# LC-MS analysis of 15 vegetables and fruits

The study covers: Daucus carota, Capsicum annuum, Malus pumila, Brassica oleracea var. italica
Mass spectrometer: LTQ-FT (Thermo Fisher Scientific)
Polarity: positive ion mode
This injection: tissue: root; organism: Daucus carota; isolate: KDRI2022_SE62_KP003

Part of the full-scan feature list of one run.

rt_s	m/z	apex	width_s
1453	566.207	3.0e4	14
1453	241.118	1.8e4	13
1456	255.006	1.2e4	22
1456	441.080	7.7e3	22
1460	294.154	3.8e4	28
1460	241.154	1.9e4	47
1460	349.007	1.3e4	27
1460	407.999	1.1e4	16
1463	383.076	5.2e4	19
1463	297.039	2.8e4	27
1463	613.690	1.9e4	67
1463	362.144	1.7e4	18
1463	248.034	6.6e3	25
1466	223.107	3.5e4	15
1466	674.482	2.2e4	12
1466	165.054	1.8e4	15
1466	369.129	1.6e4	11
1466	847.064	1.4e4	16
1469	410.159	1.5e4	11
1469	319.284	5.5e3	22
1484	418.133	1.1e4	50
1487	266.196	3.0e4	28
1487	671.960	2.8e4	59
1487	522.377	2.7e4	26
1487	312.165	2.3e4	26
1487	1381.182	1.4e4	23
1490	132.102	6.0e4	23
1490	675.749	5.5e4	50
1490	750.204	5.3e4	50
1490	614.739	5.2e4	53
1490	612.644	4.9e4	22
1490	748.641	4.0e4	40
1490	173.128	3.6e4	17
1490	615.792	2.4e4	28
1490	959.685	2.3e4	20
1490	380.298	2.0e4	23
1490	749.424	9.8e3	16
1493	674.482	3.2e4	11
1493	964.832	2.5e4	23
1493	418.314	1.7e4	22
1495	1104.983	1.4e4	29
1503	294.154	1.7e4	23
1506	309.166	5.4e4	15
1520	381.078	2.2e4	93
1520	431.223	7.4e3	31
1520	145.049	7.0e3	101
1524	360.149	3.7e4	155
1524	234.097	4.3e3	41
1530	481.105	3.1e4	43
1530	365.104	9.9e3	71
1530	1381.210	6.9e3	51
1533	747.085	1.4e4	55
1533	287.221	1.4e4	319
1533	182.985	2.6e3	21
1537	284.099	6.1e4	15
1537	285.221	7.7e3	247
1537	415.099	5.4e3	33
1541	967.410	8.6e3	25
1541	437.345	6.8e3	41
1545	361.153	5.9e3	63
1553	442.013	5.8e3	37
1553	672.795	2.7e3	40
1558	383.144	3.5e4	12
1558	304.247	7.8e3	101
1558	396.034	4.8e3	49
1562	335.073	3.6e4	33
1562	962.239	1.1e4	98
1562	841.127	7.0e3	38
1565	325.110	7.1e3	73
1569	964.823	1.0e4	90
1569	305.268	6.4e3	216
1569	273.258	5.7e3	111
1569	283.262	4.0e3	62
1574	310.186	2.4e4	31
1574	303.083	1.9e4	34
1574	287.109	6.0e3	30
1582	433.127	2.1e4	27
1582	464.080	8.9e3	101
1587	282.154	2.6e4	31
1587	750.991	5.7e3	45
1591	235.169	4.1e3	141
1596	325.097	8.5e3	43
1596	331.320	3.3e3	55
1600	335.073	4.5e4	17
1600	342.175	3.5e4	17
1600	319.099	1.4e4	21
1600	747.087	1.2e4	141
1600	297.117	9.3e3	22
1600	381.213	6.5e3	57
1600	839.165	5.4e3	50
1600	332.278	4.8e3	124
1608	333.299	1.1e4	260
1608	676.592	6.1e3	138
1615	433.127	1.4e4	15
1615	292.102	6.7e3	26
1615	199.169	3.1e3	61
1619	330.118	2.2e4	16
1619	435.126	9.0e3	27
1619	611.601	6.0e3	26
1623	348.128	3.0e4	20
1623	268.060	7.0e3	87
1623	325.112	6.4e3	76
1623	227.982	3.2e3	39
1626	285.082	3.3e4	15
1626	255.133	2.1e4	11
1626	274.006	9.5e3	199
1626	279.159	4.3e3	96
1631	736.657	5.0e3	45
1634	319.284	6.9e3	115
1634	425.202	6.8e3	54
1634	466.155	5.6e3	17
1634	388.183	3.2e3	28
1638	391.342	3.7e3	82
1638	435.254	3.2e3	21
1641	321.166	3.9e4	12
1641	508.041	1.4e4	59
1641	298.149	9.9e3	19
1641	326.179	8.1e3	13
1644	435.126	9.2e3	20
1644	294.263	7.2e3	237
1644	392.287	6.6e3	206
1644	215.139	6.2e3	35
1647	414.196	1.4e4	18
1647	441.998	6.5e3	12
1650	328.196	1.1e4	17
1650	442.228	6.8e3	20
1650	847.065	5.2e3	33
1653	437.345	7.5e3	109
1653	271.075	7.4e3	17
1653	537.178	7.2e3	18
1653	423.124	5.7e3	25
1655	300.107	1.1e4	38
1655	439.218	7.0e3	60
1655	525.067	5.6e3	33
1661	846.076	5.1e3	40
1661	362.155	4.5e3	16
1661	232.980	4.4e3	123
1664	350.325	5.3e3	223
1664	234.096	3.1e3	19
1668	199.988	4.9e3	119
1668	378.357	4.5e3	146
1671	372.167	7.2e3	22
1671	442.002	7.2e3	21
1671	349.092	6.6e3	13
1674	365.066	1.5e4	17
1674	344.137	9.1e3	17
1674	614.037	2.9e3	31
1677	750.204	1.5e4	26
1686	613.687	5.1e3	30
1686	839.173	4.2e3	17
1689	537.181	6.4e3	10
1689	364.340	2.9e3	23
1691	436.341	1.8e4	327
1691	751.775	4.5e3	20
1700	525.069	4.9e3	31
1700	439.218	2.6e3	21
1705	245.065	3.2e4	33
1705	748.641	1.4e4	64
1705	262.092	9.9e3	33
1707	839.158	5.9e3	15
1712	283.021	7.3e3	23
1712	673.642	5.0e3	95
1715	473.104	1.3e4	16
1715	361.138	1.1e4	19
1720	612.645	1.7e4	92
1720	674.482	1.7e4	217
1720	600.231	1.1e4	23
1720	1122.350	6.4e3	21
1720	845.085	5.0e3	21
1723	964.823	1.2e4	65
1726	468.185	7.3e3	44
1726	341.062	5.9e3	33
1726	266.232	4.9e3	167
1730	399.186	5.3e3	23
1730	435.250	5.2e3	40
1737	195.087	5.3e3	66
1740	328.138	2.6e4	33
1740	452.173	1.6e4	17
1761	962.244	6.4e4	27
1761	843.092	5.6e4	30
1761	485.212	5.5e4	21
1761	615.789	5.4e4	14
1761	841.122	3.9e4	30
1761	736.633	3.7e4	18
1761	611.953	3.4e4	16
1763	671.960	6.1e4	21
1763	964.822	5.6e4	13
1763	562.951	5.3e4	30
1763	670.707	4.2e4	27
1763	300.180	2.8e4	27
1763	613.693	2.7e4	24
1763	1124.107	2.4e4	32
1767	556.362	5.1e4	21
1767	610.563	3.8e4	21
1767	550.163	3.1e4	13
1767	676.598	3.0e4	33
1767	611.604	2.6e4	27
1771	382.170	3.5e4	13
1780	863.241	4.8e4	11
1780	648.174	2.0e4	15
1780	509.235	1.9e4	15
1780	163.060	6.0e3	27
1785	660.229	1.4e4	17
1789	571.255	1.0e4	17
1794	384.114	6.1e4	23
1794	360.148	1.2e4	111
1794	437.345	6.2e3	90
1798	962.253	1.1e4	28
1798	417.233	9.7e3	23
1798	325.210	8.9e3	28
1802	531.147	1.8e4	23
1802	422.891	1.8e4	18
1802	510.217	1.2e4	25
1802	493.189	8.8e3	25
1802	285.221	7.8e3	141
1805	227.102	6.0e3	26
1805	272.160	5.8e3	26
1808	279.134	7.7e3	23
1810	478.240	6.3e3	15
1810	279.158	3.8e3	57
1813	462.255	1.4e4	13
1817	544.261	1.8e4	29
1817	844.275	1.2e4	36
1817	462.505	9.7e3	13
1817	344.181	9.0e3	29
1817	314.217	8.1e3	13
1817	269.159	5.0e3	17
1821	344.145	7.1e3	25
1821	319.284	6.7e3	249
1821	435.250	5.8e3	25
1821	378.357	5.0e3	54
1824	328.160	5.9e4	24
1824	349.089	1.6e4	24
1824	333.114	9.8e3	17
1824	311.134	9.3e3	17
1824	552.226	8.6e3	14
1824	356.191	7.1e3	17
1827	477.183	2.2e4	21
1827	677.022	2.0e4	238
1827	242.099	2.0e4	21
1827	508.110	1.7e4	26
1827	862.291	1.5e4	49
1827	747.085	1.4e4	170
1827	967.417	8.4e3	118
1827	611.603	6.4e3	19
1827	304.249	4.6e3	46
1830	265.175	4.4e4	29
1830	258.073	2.2e4	29
1834	703.311	2.1e4	26
1834	748.641	1.5e4	77
1838	473.223	2.0e4	26
1838	435.252	4.4e3	88
1843	298.149	6.6e3	16
1843	250.210	4.0e3	55
1846	326.206	5.2e3	41
1850	481.203	2.5e4	21
1850	575.317	9.4e3	41
1859	172.169	4.6e3	29
1866	383.072	7.5e3	29
1866	371.084	6.9e3	24
1866	227.983	5.0e3	53
1866	235.169	3.7e3	233
1871	525.217	2.0e4	24
1879	229.154	2.7e4	30
1879	409.146	1.5e4	16
1879	959.678	8.3e3	48
1879	1120.610	7.2e3	37
1879	381.010	5.9e3	34
1883	584.204	2.4e4	18
1883	517.153	1.7e4	22
1883	613.844	1.5e4	39
1883	369.058	1.1e4	22
1883	353.083	1.1e4	22
1887	348.128	1.6e4	25
1887	261.144	1.1e4	19
1887	736.609	7.3e3	35
1887	332.133	5.9e3	22
1891	158.081	4.2e4	30
1891	315.154	3.0e4	27
1891	964.825	1.1e4	110
1891	312.164	9.3e3	15
1891	247.128	8.0e3	23
1891	561.193	6.2e3	59
1891	613.691	5.9e3	36
1893	203.139	1.8e4	37
1893	365.103	5.4e3	31
1896	353.133	7.9e3	22
1896	329.079	7.0e3	11
1902	456.141	7.9e3	59
1902	341.155	7.5e3	17
1902	670.707	7.4e3	36
1905	227.982	5.9e3	141
1905	195.087	5.0e3	138
1913	305.268	5.2e3	141
1919	486.153	1.3e4	38
1919	510.193	1.1e4	26
1919	350.326	7.1e3	138
1919	364.342	3.4e3	12
1924	746.231	4.8e4	32
1924	414.087	6.5e3	18
1927	478.110	7.4e3	22
1927	172.169	4.8e3	123
1930	375.128	2.2e4	26
1930	459.208	2.0e4	21
1930	392.154	1.4e4	26
1930	437.347	5.4e3	51
1930	213.076	4.7e3	16
1934	413.084	3.7e4	29
1934	427.563	2.9e4	15
1934	397.110	2.4e4	29
1934	420.186	2.4e4	26
1934	281.099	1.3e4	16
1940	441.969	6.9e3	37
1940	273.257	4.5e3	205
1945	229.154	2.4e4	20
1945	633.297	2.2e4	29
1945	748.641	1.2e4	34
1945	751.775	5.2e3	39
1949	239.149	2.1e4	21
1949	661.267	1.5e4	15
1949	474.104	1.4e4	19
1949	459.243	7.3e3	21
1949	613.695	6.0e3	34
1955	658.154	3.1e4	17
1963	325.113	4.7e3	172
1966	525.216	4.9e4	23
1966	541.152	2.9e4	12
1966	557.126	2.8e4	23
1966	542.243	2.3e4	23
1966	1381.093	6.1e3	48
1966	283.262	3.9e3	33
1969	313.185	1.4e4	17
1969	358.243	9.9e3	12
1969	335.167	9.5e3	14
1973	454.209	1.8e4	18
1973	231.170	7.1e3	39
1973	367.150	6.6e3	19
1978	557.211	1.2e4	19
1978	964.816	9.6e3	33
1978	611.603	6.2e3	20
1978	304.249	3.6e3	78
1989	724.206	6.1e4	28
1989	375.091	5.4e4	24
1989	448.193	4.8e4	18
1989	420.149	3.2e4	24
1989	413.047	7.8e3	18
1998	525.217	4.9e4	21
1998	547.201	6.6e3	21
1998	435.250	4.8e3	74
2001	307.168	4.3e4	21
2005	786.163	2.4e4	30
2005	390.175	1.9e4	19
2005	383.073	1.7e4	19
2005	345.117	9.2e3	19
2005	967.414	7.3e3	44
2005	595.186	5.1e3	24
2009	476.260	1.2e4	19
2009	367.099	8.8e3	16
2009	393.585	7.9e3	28
2009	394.242	5.0e3	20
2009	381.079	3.5e3	34
2013	294.263	9.1e3	259
2017	569.365	1.6e4	18
2017	285.186	1.2e4	12
2017	426.196	8.4e3	14
2017	392.288	7.5e3	46
2017	447.125	7.1e3	18
2017	736.577	6.5e3	14
2022	506.281	6.5e4	22
2022	461.223	3.4e4	22
2022	499.179	1.1e4	18
2022	483.206	1.0e4	14
2022	841.120	6.7e3	101
2022	199.029	5.8e3	38
2025	450.196	2.0e4	14
2025	782.504	1.2e4	22
2025	1124.104	6.3e3	30
2027	436.341	2.0e4	262
2027	471.126	1.2e4	13
2027	677.790	1.1e4	22
2031	517.155	4.7e4	18
2031	753.201	1.3e4	18
2031	276.107	8.6e3	14
2031	145.049	8.3e3	70
2031	725.211	8.2e3	18
2031	321.164	7.6e3	14
2031	266.232	5.3e3	84
2034	557.208	2.6e4	12
2034	708.182	1.5e4	21
2034	369.058	1.0e4	14
2047	843.094	3.7e4	35
2047	547.215	2.2e4	22
2047	959.678	1.7e4	30
2047	846.069	1.7e4	35
2047	675.328	1.3e4	26
2052	569.268	6.2e4	18
2052	750.207	4.6e4	18
2052	675.749	4.5e4	35
2052	612.644	4.5e4	25
2052	677.022	4.4e4	21
